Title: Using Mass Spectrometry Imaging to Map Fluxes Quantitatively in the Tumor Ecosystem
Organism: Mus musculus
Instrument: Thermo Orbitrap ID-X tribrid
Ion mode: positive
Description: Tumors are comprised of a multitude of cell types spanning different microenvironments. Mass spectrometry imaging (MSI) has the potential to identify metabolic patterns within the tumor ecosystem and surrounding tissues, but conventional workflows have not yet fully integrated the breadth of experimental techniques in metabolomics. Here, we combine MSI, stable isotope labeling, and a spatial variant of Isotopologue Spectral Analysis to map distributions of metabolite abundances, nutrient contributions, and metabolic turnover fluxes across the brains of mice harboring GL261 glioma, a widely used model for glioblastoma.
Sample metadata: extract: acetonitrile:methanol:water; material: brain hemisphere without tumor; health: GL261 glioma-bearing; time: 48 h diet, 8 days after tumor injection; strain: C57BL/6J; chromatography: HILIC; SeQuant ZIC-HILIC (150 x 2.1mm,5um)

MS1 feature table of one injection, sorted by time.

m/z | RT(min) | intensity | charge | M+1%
173.477 | 13.92 | 5.3e4 | - | -
236.909 | 13.92 | 4.6e4 | - | -
412.873 | 13.92 | 3.1e4 | - | -
258.891 | 13.92 | 2.8e4 | - | -
450.829 | 13.92 | 2.6e4 | - | -
428.847 | 13.92 | 2.5e4 | - | -
434.855 | 13.92 | 2.1e4 | - | -
390.891 | 13.92 | 1.7e4 | - | -
144.927 | 13.92 | 1.6e4 | - | -
588.837 | 13.92 | 1.4e4 | - | -
472.811 | 13.92 | 1.3e4 | - | -
257.978 | 13.92 | 1.2e4 | - | -
229.047 | 13.92 | 1.1e4 | - | -
610.819 | 13.92 | 1.1e4 | - | -
86.060 | 13.92 | 9.8e3 | - | -
626.793 | 13.92 | 8.1e3 | - | -
193.995 | 13.92 | 8.1e3 | - | -
157.028 | 13.92 | 8.1e3 | - | -
275.988 | 13.92 | 8.1e3 | - | -
632.800 | 13.92 | 8.1e3 | - | -
114.091 | 13.92 | 8.1e3 | - | -
190.107 | 13.92 | 7.8e3 | - | -
456.837 | 13.92 | 7.8e3 | - | -
436.831 | 13.92 | 7.6e3 | - | -
352.926 | 13.92 | 7.6e3 | - | -
277.972 | 13.92 | 7.4e3 | - | -
199.180 | 13.92 | 7.3e3 | - | -
648.774 | 13.92 | 7.1e3 | - | -
494.793 | 13.92 | 6.8e3 | - | -
139.123 | 13.92 | 6.8e3 | - | -
88.076 | 13.92 | 6.6e3 | - | -
318.829 | 13.92 | 6.4e3 | - | -
478.819 | 13.92 | 6.4e3 | - | -
566.855 | 13.92 | 6.3e3 | - | -
170.118 | 13.92 | 6.3e3 | - | -
266.865 | 13.92 | 6.2e3 | - | -
476.812 | 13.92 | 6.0e3 | - | -
105.954 | 13.92 | 5.8e3 | - | -
113.107 | 13.92 | 5.7e3 | - | -
590.801 | 13.92 | 5.7e3 | - | -
432.847 | 13.92 | 5.7e3 | - | -
452.805 | 13.92 | 5.6e3 | - | -
612.782 | 13.92 | 5.5e3 | - | -
89.060 | 13.92 | 5.4e3 | - | -
100.112 | 13.92 | 5.3e3 | - | -
317.015 | 13.92 | 5.2e3 | - | -
163.133 | 13.92 | 5.2e3 | - | -
132.065 | 13.92 | 5.2e3 | - | -
414.849 | 13.92 | 5.1e3 | - | -
206.154 | 13.92 | 5.1e3 | - | -
151.087 | 13.92 | 5.1e3 | - | -
97.991 | 13.92 | 5.0e3 | - | -
130.050 | 13.92 | 5.0e3 | - | -
126.055 | 13.92 | 4.9e3 | - | -
115.087 | 13.92 | 4.9e3 | - | -
151.096 | 13.92 | 4.8e3 | - | -
98.060 | 13.92 | 4.8e3 | - | -
161.050 | 13.92 | 4.6e3 | - | -
190.066 | 13.92 | 4.4e3 | - | -
296.876 | 13.92 | 4.4e3 | - | -
105.070 | 13.92 | 4.3e3 | - | -
154.086 | 13.92 | 4.3e3 | - | -
69.033 | 13.92 | 4.2e3 | - | -
120.023 | 13.92 | 4.2e3 | - | -
109.076 | 13.92 | 3.9e3 | - | -
75.100 | 13.92 | 3.7e3 | - | -
158.959 | 13.95 | 1.8e4 | - | -
128.953 | 13.95 | 8.2e3 | - | -
280.873 | 13.95 | 7.6e3 | - | -
454.829 | 13.95 | 6.7e3 | - | -
139.018 | 13.95 | 5.9e3 | - | -
274.894 | 13.95 | 3.3e3 | - | -
114.055 | 13.95 | 3.2e3 | - | -
147.113 | 13.95 | 3.1e3 | - | -
199.987 | 13.95 | 2.8e3 | - | -
103.075 | 13.99 | 5.0e3 | - | -
84.044 | 13.99 | 4.4e3 | - | -
134.012 | 13.99 | 3.5e3 | - | -
634.764 | 13.99 | 2.9e3 | - | -
764.801 | 13.99 | 2.6e3 | - | -
124.039 | 13.99 | 2.5e3 | - | -
100.039 | 13.99 | 2.4e3 | - | -
220.931 | 14.02 | 8.2e3 | - | -
198.949 | 14.02 | 4.9e3 | - | -
113.071 | 14.02 | 4.5e3 | - | -
105.055 | 14.02 | 3.0e3 | - | -
612.795 | 14.02 | 2.9e3 | - | -
130.086 | 14.02 | 2.7e3 | - | -
198.950 | 14.05 | 2.9e4 | - | -
352.928 | 14.05 | 1.5e4 | - | -
178.975 | 14.05 | 1.3e4 | - | -
277.972 | 14.05 | 7.5e3 | - | -
89.060 | 14.05 | 4.5e3 | - | -
173.081 | 14.05 | 4.0e3 | - | -
235.962 | 14.05 | 3.2e3 | - | -
396.891 | 14.05 | 2.9e3 | - | -
171.113 | 14.09 | 3.5e4 | - | -
179.061 | 14.09 | 1.0e4 | - | -
132.077 | 14.09 | 3.4e3 | - | -
147.113 | 14.09 | 3.4e3 | - | -
